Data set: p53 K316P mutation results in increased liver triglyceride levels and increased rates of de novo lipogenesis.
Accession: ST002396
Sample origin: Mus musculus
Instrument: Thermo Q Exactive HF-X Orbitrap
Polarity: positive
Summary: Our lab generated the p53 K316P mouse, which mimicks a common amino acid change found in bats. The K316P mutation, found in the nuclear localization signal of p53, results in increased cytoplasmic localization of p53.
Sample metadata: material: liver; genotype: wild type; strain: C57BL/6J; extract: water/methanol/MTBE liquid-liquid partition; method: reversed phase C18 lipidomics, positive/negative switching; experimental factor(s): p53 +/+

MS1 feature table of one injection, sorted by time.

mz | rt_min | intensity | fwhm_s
1195.9083 | 4.59 | 5.9e5 | 9
284.3310 | 4.62 | 9.8e6 | 15
406.3678 | 4.62 | 9.2e5 | 26
790.5222 | 4.62 | 6.0e5 | 7
691.2750 | 4.62 | 5.8e5 | 7
382.2035 | 4.64 | 3.0e6 | 19
770.6372 | 4.64 | 1.5e6 | 11
548.4673 | 4.64 | 1.4e6 | 23
287.2862 | 4.64 | 1.2e6 | 31
587.4759 | 4.64 | 9.6e5 | 7
1136.8611 | 4.64 | 8.3e5 | 37
627.4711 | 4.64 | 6.9e5 | 18
372.1750 | 4.66 | 9.5e5 | 20
209.1898 | 4.66 | 8.8e5 | 16
904.6929 | 4.66 | 5.8e5 | 18
304.2608 | 4.69 | 1.6e7 | 16
288.2872 | 4.69 | 1.2e7 | 30
647.4991 | 4.69 | 1.9e6 | 86
646.2780 | 4.69 | 1.1e6 | 19
585.5332 | 4.69 | 1.1e6 | 16
569.5594 | 4.69 | 1.1e6 | 30
596.5241 | 4.69 | 9.2e5 | 16
280.0968 | 4.69 | 6.5e5 | 420
818.6197 | 4.69 | 6.4e5 | 16
592.4929 | 4.69 | 5.8e5 | 34
480.4045 | 4.71 | 4.3e6 | 16
268.2633 | 4.71 | 3.8e6 | 17
270.3154 | 4.71 | 2.0e6 | 12
614.4749 | 4.71 | 9.2e5 | 10
608.3239 | 4.71 | 8.8e5 | 16
578.2898 | 4.71 | 8.1e5 | 13
524.5910 | 4.71 | 8.0e5 | 17
740.5911 | 4.71 | 8.0e5 | 31
591.5077 | 4.71 | 6.8e5 | 50
314.3414 | 4.74 | 7.7e6 | 16
240.2320 | 4.74 | 6.4e6 | 19
487.2793 | 4.74 | 4.6e6 | 16
212.2008 | 4.74 | 4.3e6 | 17
1498.7368 | 4.74 | 2.9e6 | 9
1075.1948 | 4.74 | 1.1e6 | 11
